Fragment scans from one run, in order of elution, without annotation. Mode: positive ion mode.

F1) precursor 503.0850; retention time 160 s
mz: 70.030, int: 16 | mz: 88.041, int: 7 | mz: 100.117, int: 13 | mz: 113.070, int: 9 | mz: 134.043, int: 48 | mz: 134.052, int: 37 | mz: 143.115, int: 8 | mz: 180.019, int: 100 | mz: 180.032, int: 23 | mz: 208.012, int: 11 | mz: 208.018, int: 27 | mz: 222.032, int: 81 | mz: 223.044, int: 17 | mz: 226.025, int: 9 | mz: 226.036, int: 15 | mz: 227.037, int: 8 | mz: 230.042, int: 9 | mz: 241.135, int: 11 | mz: 243.112, int: 9 | mz: 246.162, int: 9 | mz: 250.030, int: 55 | mz: 260.729, int: 7 | mz: 268.046, int: 11 | mz: 295.054, int: 16 | mz: 323.038, int: 35 | mz: 324.046, int: 16 | mz: 324.065, int: 9 | mz: 334.044, int: 10 | mz: 340.132, int: 15 | mz: 341.043, int: 17 | mz: 341.066, int: 10 | mz: 365.063, int: 16 | mz: 380.139, int: 9 | mz: 383.068, int: 13 | mz: 421.114, int: 8 | mz: 458.142, int: 8

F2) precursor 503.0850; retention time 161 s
mz: 70.030, int: 31 | mz: 88.040, int: 12 | mz: 134.048, int: 73 | mz: 164.025, int: 11 | mz: 170.091, int: 13 | mz: 180.016, int: 34 | mz: 180.023, int: 100 | mz: 181.033, int: 12 | mz: 208.017, int: 94 | mz: 208.024, int: 27 | mz: 216.099, int: 23 | mz: 222.031, int: 100 | mz: 222.041, int: 65 | mz: 223.033, int: 11 | mz: 223.049, int: 11 | mz: 226.031, int: 22 | mz: 227.037, int: 15 | mz: 244.031, int: 10 | mz: 250.020, int: 37 | mz: 250.029, int: 86 | mz: 274.044, int: 11 | mz: 283.124, int: 10 | mz: 288.048, int: 10 | mz: 295.046, int: 58 | mz: 316.099, int: 15 | mz: 323.035, int: 15 | mz: 323.053, int: 24 | mz: 337.064, int: 10 | mz: 341.056, int: 40 | mz: 341.227, int: 9 | mz: 343.152, int: 9 | mz: 365.055, int: 12 | mz: 378.151, int: 11 | mz: 383.066, int: 24 | mz: 439.134, int: 11 | mz: 486.187, int: 11

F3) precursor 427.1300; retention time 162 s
mz: 86.100, int: 21 | mz: 111.050, int: 23 | mz: 114.089, int: 34 | mz: 116.100, int: 29 | mz: 149.064, int: 21 | mz: 164.110, int: 25 | mz: 166.117, int: 21 | mz: 185.086, int: 38 | mz: 198.136, int: 52 | mz: 203.049, int: 63 | mz: 203.060, int: 23 | mz: 218.088, int: 32 | mz: 223.977, int: 38 | mz: 232.124, int: 23 | mz: 236.137, int: 28 | mz: 247.078, int: 23 | mz: 247.095, int: 65 | mz: 247.107, int: 100 | mz: 249.101, int: 39 | mz: 285.122, int: 24 | mz: 290.091, int: 21 | mz: 292.125, int: 26 | mz: 293.957, int: 23 | mz: 299.114, int: 26 | mz: 300.815, int: 30 | mz: 339.009, int: 22 | mz: 350.081, int: 25 | mz: 370.258, int: 40 | mz: 382.117, int: 46 | mz: 382.244, int: 32 | mz: 391.067, int: 24 | mz: 391.121, int: 23 | mz: 392.174, int: 24 | mz: 409.121, int: 21 | mz: 409.143, int: 35 | mz: 410.172, int: 26

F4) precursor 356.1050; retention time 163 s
mz: 81.061, int: 10 | mz: 100.115, int: 17 | mz: 105.070, int: 13 | mz: 111.047, int: 43 | mz: 112.035, int: 16 | mz: 112.042, int: 65 | mz: 117.143, int: 14 | mz: 120.080, int: 17 | mz: 120.087, int: 12 | mz: 126.050, int: 15 | mz: 130.065, int: 55 | mz: 132.079, int: 18 | mz: 133.082, int: 11 | mz: 143.081, int: 16 | mz: 144.080, int: 14 | mz: 155.137, int: 17 | mz: 167.078, int: 9 | mz: 170.101, int: 9 | mz: 179.040, int: 10 | mz: 184.086, int: 20 | mz: 194.119, int: 71 | mz: 195.123, int: 20 | mz: 196.081, int: 11 | mz: 198.091, int: 11 | mz: 207.041, int: 8 | mz: 210.110, int: 10 | mz: 216.071, int: 10 | mz: 221.083, int: 12 | mz: 223.155, int: 10 | mz: 260.099, int: 10 | mz: 275.128, int: 24 | mz: 281.012, int: 9 | mz: 292.121, int: 100 | mz: 310.131, int: 10 | mz: 320.115, int: 45 | mz: 340.270, int: 15

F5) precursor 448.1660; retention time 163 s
mz: 115.043, int: 4 | mz: 140.081, int: 4 | mz: 173.037, int: 5 | mz: 186.973, int: 4 | mz: 202.101, int: 4 | mz: 203.122, int: 7 | mz: 216.982, int: 7 | mz: 217.110, int: 6 | mz: 220.062, int: 4 | mz: 239.004, int: 7 | mz: 244.147, int: 4 | mz: 249.151, int: 4 | mz: 259.118, int: 100 | mz: 259.127, int: 39 | mz: 260.120, int: 9 | mz: 260.127, int: 4 | mz: 284.120, int: 63 | mz: 285.122, int: 4 | mz: 286.170, int: 4 | mz: 288.035, int: 4 | mz: 301.123, int: 7 | mz: 301.144, int: 14 | mz: 305.085, int: 10 | mz: 316.151, int: 5 | mz: 317.051, int: 4 | mz: 319.151, int: 9 | mz: 333.040, int: 5 | mz: 386.171, int: 4 | mz: 386.191, int: 6 | mz: 388.169, int: 7 | mz: 389.177, int: 5 | mz: 406.176, int: 21 | mz: 407.178, int: 11 | mz: 431.107, int: 4 | mz: 431.171, int: 8 | mz: 448.172, int: 16

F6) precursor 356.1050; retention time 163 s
mz: 86.102, int: 12 | mz: 94.065, int: 10 | mz: 96.062, int: 8 | mz: 103.052, int: 18 | mz: 103.063, int: 12 | mz: 107.048, int: 11 | mz: 111.046, int: 20 | mz: 120.082, int: 49 | mz: 120.090, int: 14 | mz: 126.059, int: 10 | mz: 127.050, int: 9 | mz: 130.065, int: 49 | mz: 130.074, int: 10 | mz: 131.054, int: 20 | mz: 132.080, int: 22 | mz: 142.057, int: 13 | mz: 143.087, int: 12 | mz: 144.070, int: 8 | mz: 144.080, int: 10 | mz: 150.089, int: 9 | mz: 155.095, int: 10 | mz: 163.110, int: 14 | mz: 171.056, int: 17 | mz: 171.083, int: 17 | mz: 198.091, int: 13 | mz: 200.112, int: 13 | mz: 239.105, int: 10 | mz: 242.085, int: 8 | mz: 244.097, int: 23 | mz: 274.121, int: 10 | mz: 275.125, int: 22 | mz: 288.087, int: 12 | mz: 292.118, int: 100 | mz: 293.122, int: 22 | mz: 320.103, int: 12 | mz: 338.126, int: 9

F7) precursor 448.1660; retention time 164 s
mz: 139.090, int: 5 | mz: 167.917, int: 4 | mz: 175.122, int: 5 | mz: 198.999, int: 12 | mz: 205.040, int: 6 | mz: 209.080, int: 8 | mz: 216.112, int: 4 | mz: 226.151, int: 5 | mz: 238.111, int: 6 | mz: 242.097, int: 5 | mz: 259.118, int: 100 | mz: 259.130, int: 47 | mz: 260.120, int: 33 | mz: 261.024, int: 5 | mz: 261.081, int: 4 | mz: 284.114, int: 67 | mz: 284.128, int: 15 | mz: 285.112, int: 10 | mz: 285.122, int: 23 | mz: 301.136, int: 50 | mz: 302.141, int: 19 | mz: 303.133, int: 6 | mz: 312.039, int: 12 | mz: 316.119, int: 9 | mz: 338.129, int: 8 | mz: 351.119, int: 13 | mz: 369.157, int: 5 | mz: 403.145, int: 4 | mz: 406.177, int: 52 | mz: 407.180, int: 9 | mz: 411.138, int: 10 | mz: 412.046, int: 8 | mz: 430.185, int: 11 | mz: 430.255, int: 5 | mz: 431.154, int: 9 | mz: 431.174, int: 9

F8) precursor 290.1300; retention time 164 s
mz: 83.087, int: 3 | mz: 96.044, int: 39 | mz: 111.044, int: 100 | mz: 112.045, int: 4 | mz: 126.053, int: 4 | mz: 126.061, int: 2 | mz: 128.071, int: 74 | mz: 129.073, int: 3 | mz: 140.034, int: 2 | mz: 172.060, int: 100 | mz: 173.065, int: 5 | mz: 190.070, int: 7 | mz: 254.139, int: 47 | mz: 255.141, int: 4 | mz: 272.149, int: 89 | mz: 273.154, int: 10

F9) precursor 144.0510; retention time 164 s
mz: 62.928, int: 2 | mz: 62.984, int: 22 | mz: 74.012, int: 3 | mz: 77.039, int: 7 | mz: 77.045, int: 9 | mz: 78.047, int: 7 | mz: 84.965, int: 3 | mz: 91.054, int: 22 | mz: 92.055, int: 2 | mz: 101.040, int: 3 | mz: 101.046, int: 2 | mz: 102.044, int: 3 | mz: 102.049, int: 6 | mz: 103.049, int: 4 | mz: 103.055, int: 12 | mz: 103.963, int: 3 | mz: 115.050, int: 36 | mz: 115.057, int: 100 | mz: 116.061, int: 23 | mz: 116.067, int: 7 | mz: 117.056, int: 14 | mz: 117.062, int: 36 | mz: 117.073, int: 15 | mz: 118.059, int: 8 | mz: 118.068, int: 6 | mz: 126.048, int: 5 | mz: 127.053, int: 16 | mz: 127.060, int: 39 | mz: 128.048, int: 31 | mz: 128.071, int: 6 | mz: 129.054, int: 3 | mz: 130.060, int: 3 | mz: 130.077, int: 3 | mz: 142.068, int: 17

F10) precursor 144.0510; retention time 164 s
mz: 77.037, int: 34 | mz: 89.036, int: 4 | mz: 89.042, int: 6 | mz: 91.055, int: 29 | mz: 92.052, int: 3 | mz: 92.057, int: 4 | mz: 101.040, int: 4 | mz: 102.044, int: 3 | mz: 103.049, int: 4 | mz: 103.056, int: 15 | mz: 104.053, int: 5 | mz: 115.055, int: 100 | mz: 116.049, int: 5 | mz: 116.056, int: 10 | mz: 116.063, int: 14 | mz: 117.055, int: 23 | mz: 117.060, int: 28 | mz: 117.069, int: 19 | mz: 117.081, int: 8 | mz: 118.067, int: 9 | mz: 127.041, int: 4 | mz: 127.049, int: 19 | mz: 127.057, int: 23 | mz: 128.048, int: 47 | mz: 128.056, int: 18 | mz: 129.054, int: 3 | mz: 129.062, int: 10 | mz: 140.045, int: 3 | mz: 142.070, int: 41

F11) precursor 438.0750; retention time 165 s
mz: 98.100, int: 14 | mz: 143.002, int: 6 | mz: 145.102, int: 7 | mz: 156.030, int: 54 | mz: 157.887, int: 14 | mz: 170.027, int: 6 | mz: 177.097, int: 12 | mz: 186.049, int: 7 | mz: 194.123, int: 13 | mz: 208.026, int: 7 | mz: 210.118, int: 8 | mz: 227.075, int: 7 | mz: 230.098, int: 7 | mz: 233.085, int: 17 | mz: 240.130, int: 21 | mz: 244.038, int: 7 | mz: 248.050, int: 8 | mz: 248.140, int: 6 | mz: 258.033, int: 8 | mz: 276.044, int: 100 | mz: 276.057, int: 58 | mz: 276.169, int: 11 | mz: 277.045, int: 7 | mz: 283.118, int: 7 | mz: 286.167, int: 9 | mz: 323.972, int: 10 | mz: 339.124, int: 11 | mz: 365.163, int: 7 | mz: 367.187, int: 12 | mz: 381.116, int: 6 | mz: 391.848, int: 6 | mz: 394.206, int: 14 | mz: 398.174, int: 9 | mz: 407.049, int: 6 | mz: 420.119, int: 7 | mz: 421.140, int: 7

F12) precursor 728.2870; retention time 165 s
mz: 84.081, int: 3 | mz: 85.027, int: 3 | mz: 97.029, int: 3 | mz: 139.080, int: 6 | mz: 157.051, int: 3 | mz: 196.126, int: 3 | mz: 214.145, int: 43 | mz: 232.151, int: 28 | mz: 232.174, int: 3 | mz: 233.148, int: 3 | mz: 233.165, int: 9 | mz: 267.016, int: 3 | mz: 272.056, int: 3 | mz: 293.094, int: 6 | mz: 346.183, int: 3 | mz: 371.176, int: 3 | mz: 377.082, int: 4 | mz: 388.052, int: 3 | mz: 404.239, int: 7 | mz: 423.034, int: 5 | mz: 451.198, int: 3 | mz: 456.286, int: 3 | mz: 460.203, int: 3 | mz: 520.250, int: 4 | mz: 538.248, int: 4 | mz: 542.147, int: 3 | mz: 563.041, int: 3 | mz: 605.136, int: 3 | mz: 641.203, int: 3 | mz: 668.235, int: 8 | mz: 693.196, int: 3 | mz: 707.219, int: 4 | mz: 710.288, int: 100 | mz: 711.266, int: 11 | mz: 711.302, int: 34 | mz: 728.279, int: 25

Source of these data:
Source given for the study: cover crops
Preparation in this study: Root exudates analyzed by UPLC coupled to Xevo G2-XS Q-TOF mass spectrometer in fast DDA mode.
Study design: Root exudates of about 19 cover crop species were profiled by untapped LC-MS/MS in data-dependent acquisition mode. Each species has about three replicates, alongside pooled QC and blank samples. The design supports comparing exudate profiles between species.
Material: root exudate
Title: CoverCrop RootExudates LCMS/MS DDA
Accession: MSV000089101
